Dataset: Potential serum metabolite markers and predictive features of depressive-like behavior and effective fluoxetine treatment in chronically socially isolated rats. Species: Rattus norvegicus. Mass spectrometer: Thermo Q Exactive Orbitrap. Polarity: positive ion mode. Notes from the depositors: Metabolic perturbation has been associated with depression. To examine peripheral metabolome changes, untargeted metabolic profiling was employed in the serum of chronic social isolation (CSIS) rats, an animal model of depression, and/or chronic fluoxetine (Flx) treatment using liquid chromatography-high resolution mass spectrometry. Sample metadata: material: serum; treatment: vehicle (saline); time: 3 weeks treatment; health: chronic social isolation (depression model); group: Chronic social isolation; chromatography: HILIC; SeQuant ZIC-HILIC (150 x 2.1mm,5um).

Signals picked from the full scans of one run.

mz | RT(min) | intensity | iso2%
237.1151 | 4.74 | 5.5e4 | -
156.0416 | 4.74 | 5.3e4 | -
194.0922 | 4.74 | 3.8e4 | -
159.1238 | 4.74 | 3.6e4 | -
251.0324 | 4.74 | 3.5e4 | -
215.9957 | 4.74 | 3.2e4 | -
97.0394 | 4.74 | 2.4e4 | -
77.0379 | 4.74 | 2.3e4 | -
104.1068 | 4.80 | 1.8e6 | -
306.2630 | 4.80 | 4.6e5 | -
202.2162 | 4.80 | 4.4e5 | -
121.0394 | 4.80 | 4.2e5 | -
184.0965 | 4.80 | 2.2e5 | -
190.1336 | 4.80 | 3.2e4 | -
294.2267 | 4.80 | 2.5e4 | -
137.0456 | 4.85 | 2.1e5 | -
227.1384 | 4.85 | 8.0e4 | -
209.0722 | 4.85 | 6.8e4 | -
140.0472 | 4.85 | 5.9e4 | -
296.1422 | 4.85 | 5.0e4 | -
81.0424 | 4.85 | 3.9e4 | -
586.3567 | 4.85 | 2.5e4 | -
240.1142 | 4.91 | 8.5e5 | 28
308.1167 | 4.91 | 1.4e5 | -
125.1071 | 4.91 | 1.3e5 | -
176.1642 | 4.91 | 9.4e4 | -
191.0811 | 4.91 | 8.3e4 | -
199.1439 | 4.91 | 5.0e4 | -
200.2005 | 4.91 | 4.3e4 | -
345.1219 | 4.91 | 3.6e4 | -
147.0914 | 4.91 | 2.9e4 | -
257.9798 | 4.91 | 2.5e4 | -
225.1229 | 4.96 | 3.3e5 | -
280.1536 | 4.96 | 1.7e5 | -
346.2579 | 4.96 | 1.2e5 | -
335.2978 | 4.96 | 6.7e4 | -
169.0686 | 4.96 | 6.6e4 | -
378.3203 | 4.96 | 5.1e4 | -
252.1951 | 4.96 | 5.1e4 | -
233.0740 | 4.96 | 5.0e4 | -
484.1813 | 4.96 | 4.2e4 | -
279.0971 | 4.96 | 4.1e4 | -
144.1381 | 5.02 | 1.6e6 | -
219.1740 | 5.02 | 1.1e6 | -
83.0582 | 5.02 | 2.6e5 | -
243.1334 | 5.02 | 1.2e5 | -
340.2507 | 5.02 | 1.0e5 | -
585.2696 | 5.02 | 6.9e4 | -
301.1386 | 5.02 | 5.4e4 | -
421.0566 | 5.02 | 2.4e4 | -
204.1380 | 5.07 | 9.7e5 | -
177.0391 | 5.07 | 7.6e5 | -
194.0657 | 5.07 | 6.3e5 | -
283.1105 | 5.07 | 2.3e5 | -
173.0959 | 5.07 | 2.1e5 | -
291.0485 | 5.07 | 2.0e5 | -
129.0180 | 5.07 | 1.7e5 | -
199.0211 | 5.07 | 1.1e5 | -
250.0376 | 5.07 | 1.0e5 | -
564.0638 | 5.07 | 8.5e4 | -
141.0180 | 5.07 | 8.1e4 | -
265.1107 | 5.07 | 7.5e4 | -
95.0126 | 5.07 | 6.4e4 | -
145.1010 | 5.07 | 6.2e4 | -
122.0598 | 5.07 | 5.1e4 | -
113.0232 | 5.07 | 4.9e4 | -
117.0738 | 5.07 | 4.8e4 | -
100.0392 | 5.07 | 4.3e4 | -
83.0405 | 5.07 | 4.3e4 | -
572.3419 | 5.07 | 4.3e4 | -
274.0223 | 5.07 | 4.3e4 | -
332.2788 | 5.07 | 4.1e4 | -
458.2012 | 5.07 | 4.0e4 | -
442.2792 | 5.07 | 3.8e4 | -
423.2743 | 5.07 | 3.4e4 | -
278.0937 | 5.07 | 2.7e4 | -
140.0703 | 5.07 | 2.5e4 | -
129.0696 | 5.07 | 2.2e4 | -
216.1226 | 5.07 | 2.2e4 | -
174.1850 | 5.13 | 8.5e5 | -
168.0653 | 5.13 | 7.4e5 | -
325.0845 | 5.13 | 4.6e5 | -
162.0547 | 5.13 | 3.4e5 | -
231.0972 | 5.13 | 1.3e5 | -
156.1381 | 5.13 | 1.3e5 | -
288.2526 | 5.13 | 1.2e5 | -
202.1434 | 5.13 | 1.1e5 | -
295.1494 | 5.13 | 1.0e5 | -
347.0664 | 5.13 | 1.0e5 | -
537.1336 | 5.13 | 8.6e4 | -
180.1017 | 5.13 | 8.5e4 | -
180.1380 | 5.13 | 7.2e4 | -
338.3411 | 5.13 | 5.2e4 | -
240.1954 | 5.13 | 4.7e4 | -
149.1072 | 5.13 | 4.5e4 | -
111.0075 | 5.13 | 3.9e4 | -
123.0804 | 5.13 | 2.8e4 | -
447.3821 | 5.13 | 2.6e4 | -
260.1489 | 5.13 | 2.6e4 | -
100.0214 | 5.13 | 2.6e4 | -
876.5570 | 5.13 | 2.5e4 | -
324.0739 | 5.13 | 2.3e4 | -
236.1278 | 5.13 | 2.2e4 | -
319.1380 | 5.13 | 2.2e4 | -
208.0711 | 5.13 | 2.1e4 | -
304.2992 | 5.13 | 2.0e4 | -
269.1490 | 5.13 | 2.0e4 | -
214.1798 | 5.18 | 1.6e5 | -
247.0919 | 5.18 | 1.6e5 | -
345.2530 | 5.18 | 1.1e5 | -
115.0500 | 5.18 | 5.6e4 | -
384.3462 | 5.18 | 5.3e4 | -
130.0610 | 5.18 | 4.1e4 | -
267.1713 | 5.18 | 3.9e4 | -
282.2784 | 5.18 | 3.5e4 | -
192.0321 | 5.18 | 2.0e4 | -
229.1180 | 5.24 | 1.4e6 | -
211.0686 | 5.24 | 1.3e6 | -
144.9820 | 5.24 | 1.2e6 | -
150.0548 | 5.24 | 8.3e5 | -
247.1283 | 5.24 | 7.3e5 | -
171.0762 | 5.24 | 6.2e5 | -
172.0602 | 5.24 | 3.3e5 | -
269.1102 | 5.24 | 2.9e5 | -
120.0443 | 5.24 | 2.7e5 | -
267.0970 | 5.24 | 2.6e5 | -
148.1118 | 5.24 | 2.4e5 | -
129.0657 | 5.24 | 2.2e5 | -
560.4300 | 5.24 | 1.6e5 | -
187.1075 | 5.24 | 1.5e5 | -
294.1693 | 5.24 | 1.4e5 | -
228.1955 | 5.24 | 1.1e5 | -
220.0999 | 5.24 | 7.2e4 | -
269.0739 | 5.24 | 5.9e4 | -
147.0762 | 5.24 | 5.8e4 | -
350.2894 | 5.24 | 5.7e4 | -
190.1071 | 5.24 | 5.3e4 | -
124.0756 | 5.24 | 5.1e4 | -
227.0426 | 5.24 | 4.9e4 | -
169.0969 | 5.24 | 4.6e4 | -
186.1488 | 5.24 | 4.4e4 | -
132.0113 | 5.24 | 3.8e4 | -
182.0810 | 5.24 | 3.4e4 | -
427.1164 | 5.24 | 3.4e4 | -
114.1276 | 5.24 | 3.3e4 | -
412.1626 | 5.24 | 3.2e4 | -
125.0708 | 5.24 | 3.2e4 | -
143.0814 | 5.24 | 3.1e4 | -
146.0810 | 5.24 | 3.0e4 | -
308.1696 | 5.24 | 2.9e4 | -
102.0370 | 5.24 | 2.8e4 | -
300.2891 | 5.24 | 2.7e4 | -
137.1072 | 5.29 | 4.2e5 | -
124.1119 | 5.29 | 3.9e5 | -
253.1177 | 5.29 | 2.7e5 | -
206.0843 | 5.29 | 2.5e5 | -
395.1442 | 5.29 | 1.8e5 | -
188.1279 | 5.29 | 1.7e5 | -
138.0912 | 5.29 | 1.6e5 | -
318.2268 | 5.29 | 1.5e5 | -
271.1284 | 5.29 | 9.1e4 | -
142.1226 | 5.29 | 7.3e4 | -
238.1112 | 5.29 | 5.5e4 | -
223.1438 | 5.29 | 4.4e4 | -
170.0810 | 5.29 | 3.9e4 | -
210.0911 | 5.29 | 3.8e4 | -
142.0861 | 5.29 | 3.1e4 | -
166.0493 | 5.29 | 3.0e4 | -
244.2267 | 5.29 | 2.0e4 | -
377.1448 | 5.35 | 1.1e6 | 3
399.1265 | 5.35 | 8.2e4 | -
156.0653 | 5.35 | 4.6e4 | -
204.0865 | 5.35 | 2.5e4 | -
230.0455 | 5.35 | 2.4e4 | -
85.0105 | 5.35 | 2.2e4 | -
183.0684 | 5.41 | 7.1e5 | -
158.1174 | 5.41 | 1.8e5 | -
582.2896 | 5.41 | 8.1e4 | -
234.2059 | 5.41 | 6.2e4 | -
165.0578 | 5.41 | 5.5e4 | -
178.0497 | 5.41 | 4.2e4 | -
174.0760 | 5.41 | 2.9e4 | -
512.4669 | 5.46 | 3.2e5 | -
317.9706 | 5.46 | 1.7e5 | -
315.9729 | 5.46 | 1.4e5 | -
538.4824 | 5.46 | 8.3e4 | -
196.1693 | 5.46 | 8.2e4 | -
160.1331 | 5.46 | 6.6e4 | -
378.3205 | 5.46 | 5.8e4 | -
230.0116 | 5.46 | 5.5e4 | -
61.0414 | 5.46 | 3.8e4 | -
191.0449 | 5.46 | 3.8e4 | -
296.0428 | 5.46 | 3.0e4 | -
113.0344 | 5.52 | 1.7e6 | -
232.1288 | 5.52 | 1.2e6 | -
245.0763 | 5.52 | 8.7e5 | -
281.1061 | 5.52 | 7.7e5 | 4
329.1271 | 5.52 | 3.0e5 | -
489.1456 | 5.52 | 2.5e5 | -
510.4509 | 5.52 | 1.9e5 | -
208.0639 | 5.52 | 1.8e5 | -
127.0864 | 5.52 | 1.2e5 | -
267.0581 | 5.52 | 1.0e5 | -
550.3916 | 5.52 | 9.6e4 | -
254.1107 | 5.52 | 7.2e4 | -
293.1124 | 5.52 | 6.6e4 | -
503.1282 | 5.52 | 6.4e4 | -
154.0609 | 5.52 | 6.0e4 | -
139.0864 | 5.52 | 5.1e4 | -
162.0758 | 5.52 | 4.9e4 | -
165.0907 | 5.52 | 4.7e4 | -
215.1389 | 5.52 | 4.5e4 | -
511.1283 | 5.52 | 4.5e4 | -
262.1029 | 5.52 | 4.2e4 | -
319.9677 | 5.52 | 3.7e4 | -
470.1655 | 5.52 | 3.5e4 | -
81.0477 | 5.52 | 3.4e4 | -
207.1125 | 5.52 | 2.8e4 | -
97.0759 | 5.52 | 2.2e4 | -
104.1068 | 5.58 | 1.5e6 | -
144.9820 | 5.58 | 1.3e6 | -
118.0861 | 5.58 | 5.2e5 | -
215.1023 | 5.58 | 4.2e5 | -
200.1642 | 5.58 | 3.1e5 | -
180.0653 | 5.58 | 2.9e5 | -
225.0060 | 5.58 | 2.2e5 | -
173.0919 | 5.58 | 2.1e5 | -
145.0494 | 5.58 | 1.9e5 | -
242.0322 | 5.58 | 1.8e5 | -
128.0705 | 5.58 | 1.7e5 | -
170.1173 | 5.58 | 1.6e5 | -
394.1700 | 5.58 | 1.5e5 | -
484.4352 | 5.58 | 1.0e5 | -
256.1094 | 5.58 | 6.6e4 | -
498.4507 | 5.58 | 5.5e4 | -
202.0530 | 5.58 | 5.5e4 | -
257.1125 | 5.58 | 5.4e4 | -
258.2060 | 5.58 | 5.0e4 | -
172.0424 | 5.58 | 3.2e4 | -
197.0919 | 5.58 | 3.0e4 | -
107.0603 | 5.58 | 3.0e4 | -
139.1115 | 5.58 | 2.3e4 | -
186.0758 | 5.58 | 2.0e4 | -
163.0861 | 5.63 | 1.8e6 | -
162.0548 | 5.63 | 1.4e6 | -
585.2696 | 5.63 | 3.2e5 | -
98.0599 | 5.63 | 2.9e5 | -
294.1267 | 5.63 | 2.1e5 | -
126.0218 | 5.63 | 1.2e5 | -
291.1545 | 5.63 | 1.1e5 | -
182.0480 | 5.63 | 7.4e4 | -
250.0376 | 5.63 | 6.9e4 | -
320.0348 | 5.63 | 6.0e4 | -
184.0366 | 5.63 | 5.6e4 | -
222.1848 | 5.63 | 5.5e4 | -
240.1956 | 5.63 | 5.2e4 | -
290.2318 | 5.63 | 4.6e4 | -
226.1798 | 5.63 | 4.3e4 | -
94.0651 | 5.63 | 2.4e4 | -
186.1122 | 5.63 | 2.4e4 | -
119.0602 | 5.63 | 2.1e4 | -
164.1068 | 5.63 | 2.0e4 | -
233.1127 | 5.69 | 2.9e5 | -
454.3884 | 5.69 | 2.3e5 | -
456.4043 | 5.69 | 1.8e5 | -
450.3578 | 5.69 | 1.4e5 | -
280.0478 | 5.69 | 4.8e4 | -
263.9932 | 5.69 | 4.2e4 | -
263.0869 | 5.69 | 3.8e4 | -
126.0547 | 5.69 | 3.4e4 | -
80.0368 | 5.69 | 2.7e4 | -
292.1194 | 5.69 | 2.3e4 | -
126.0340 | 5.69 | 2.2e4 | -
187.0863 | 5.74 | 6.1e5 | -
111.0915 | 5.74 | 4.7e5 | -
123.0915 | 5.74 | 3.0e5 | -
452.3725 | 5.74 | 2.2e5 | -
442.3881 | 5.74 | 9.3e4 | -
152.1068 | 5.74 | 8.0e4 | -
135.0915 | 5.74 | 7.3e4 | -
440.3723 | 5.74 | 6.3e4 | -
446.3253 | 5.74 | 5.8e4 | -
175.0709 | 5.74 | 2.7e4 | -
182.1537 | 5.80 | 1.5e6 | -
191.0771 | 5.80 | 9.4e5 | -
210.0757 | 5.80 | 7.9e5 | -
533.3246 | 5.80 | 3.6e5 | -
213.0590 | 5.80 | 2.8e5 | -
310.1297 | 5.80 | 2.2e5 | -
208.0965 | 5.80 | 1.4e5 | -
148.0714 | 5.80 | 1.2e5 | -
516.2980 | 5.80 | 7.2e4 | -
246.2057 | 5.80 | 7.2e4 | -
480.2769 | 5.80 | 6.7e4 | -
294.1405 | 5.80 | 6.4e4 | -
416.1100 | 5.80 | 5.9e4 | -
134.0268 | 5.80 | 4.8e4 | -
809.4427 | 5.80 | 4.7e4 | -
67.0291 | 5.80 | 3.3e4 | -
133.0755 | 5.80 | 2.9e4 | -
89.0425 | 5.80 | 2.6e4 | -
102.0660 | 5.86 | 1.2e6 | -
338.1654 | 5.86 | 7.5e5 | -
414.3568 | 5.86 | 5.3e5 | -
127.0500 | 5.86 | 3.7e5 | -
412.3411 | 5.86 | 2.1e5 | -
350.1202 | 5.86 | 1.2e5 | -
162.0911 | 5.86 | 9.4e4 | -
85.0276 | 5.86 | 7.9e4 | -
82.0416 | 5.86 | 5.6e4 | -
85.0263 | 5.86 | 4.5e4 | -
67.0417 | 5.91 | 2.4e5 | -
422.3252 | 5.91 | 1.5e5 | -
110.5215 | 5.91 | 3.2e4 | -
147.0914 | 5.97 | 1.9e6 | -
531.3088 | 5.97 | 1.2e6 | -
256.0988 | 5.97 | 1.2e6 | -
181.0791 | 5.97 | 8.4e5 | -
132.1017 | 5.97 | 8.4e5 | -
514.2822 | 5.97 | 7.4e5 | -
342.3358 | 5.97 | 6.6e5 | -
63.2740 | 5.97 | 5.1e5 | -
505.1924 | 5.97 | 4.7e5 | -
396.3100 | 5.97 | 4.4e5 | -
108.0680 | 5.97 | 4.1e5 | -
102.1276 | 5.97 | 3.2e5 | -
122.0962 | 5.97 | 3.0e5 | -
132.0680 | 5.97 | 2.4e5 | -
235.0892 | 5.97 | 2.4e5 | -
164.0526 | 5.97 | 2.4e5 | -
394.2942 | 5.97 | 2.2e5 | -
171.0913 | 5.97 | 2.0e5 | -
165.0469 | 5.97 | 1.6e5 | -
390.3355 | 5.97 | 1.2e5 | -
130.0648 | 5.97 | 1.2e5 | -
455.2668 | 5.97 | 1.1e5 | -
807.4296 | 5.97 | 1.0e5 | -
63.5248 | 5.97 | 8.0e4 | -
121.0840 | 5.97 | 6.9e4 | -
209.1283 | 5.97 | 6.2e4 | -
103.0539 | 5.97 | 6.1e4 | -
223.1440 | 5.97 | 5.6e4 | -
384.3098 | 5.97 | 5.6e4 | -
81.0422 | 5.97 | 5.3e4 | -
285.3338 | 5.97 | 4.4e4 | -
166.1223 | 5.97 | 4.4e4 | -
131.1622 | 5.97 | 4.0e4 | -
168.1380 | 5.97 | 3.9e4 | -
124.0999 | 5.97 | 3.8e4 | -
156.0418 | 5.97 | 3.1e4 | -
196.1328 | 5.97 | 3.0e4 | -
190.0496 | 6.02 | 8.0e5 | -
386.3254 | 6.02 | 3.0e5 | -
83.0509 | 6.02 | 9.9e4 | -
185.0706 | 6.02 | 8.8e4 | -
154.1224 | 6.02 | 6.5e4 | -
146.1173 | 6.02 | 6.4e4 | -
73.0276 | 6.02 | 4.4e4 | -
626.4757 | 6.02 | 2.8e4 | -
256.2267 | 6.02 | 2.7e4 | -
370.2943 | 6.08 | 1.4e6 | -
219.1740 | 6.08 | 9.9e5 | -
271.0917 | 6.08 | 6.2e5 | -
492.1853 | 6.08 | 4.1e5 | -
130.0497 | 6.08 | 2.5e5 | -
118.1224 | 6.08 | 1.4e5 | -
61.0280 | 6.08 | 2.5e4 | -
219.0972 | 6.13 | 1.3e6 | -
301.1711 | 6.13 | 1.3e6 | -
276.1435 | 6.13 | 1.1e6 | -
368.2786 | 6.13 | 8.5e5 | -
174.1122 | 6.13 | 6.0e5 | -
316.1359 | 6.13 | 5.2e5 | -
128.1068 | 6.13 | 5.1e5 | -
303.0702 | 6.13 | 4.6e5 | -
358.2941 | 6.13 | 3.1e5 | -
258.1328 | 6.13 | 2.6e5 | -
184.0601 | 6.13 | 1.6e5 | -
325.0521 | 6.13 | 1.6e5 | -
230.1383 | 6.13 | 1.5e5 | -
427.1157 | 6.13 | 1.1e5 | -
83.0694 | 6.13 | 1.0e5 | -
73.5372 | 6.13 | 9.6e4 | -
167.1176 | 6.13 | 8.4e4 | -
248.1485 | 6.13 | 7.2e4 | -
202.0706 | 6.13 | 6.1e4 | -
472.1828 | 6.13 | 5.3e4 | -
198.1122 | 6.13 | 5.2e4 | -
283.1606 | 6.13 | 5.1e4 | -
394.0785 | 6.13 | 5.0e4 | -
238.0745 | 6.13 | 4.6e4 | -
155.0812 | 6.13 | 4.0e4 | -
71.0127 | 6.13 | 3.5e4 | -
104.1068 | 6.19 | 1.4e6 | -
74.0963 | 6.19 | 6.1e5 | -
113.1071 | 6.19 | 5.4e5 | -
148.0424 | 6.19 | 3.1e5 | -
458.1677 | 6.19 | 2.7e5 | 21
127.0387 | 6.19 | 2.2e5 | -
288.2526 | 6.19 | 1.8e5 | -
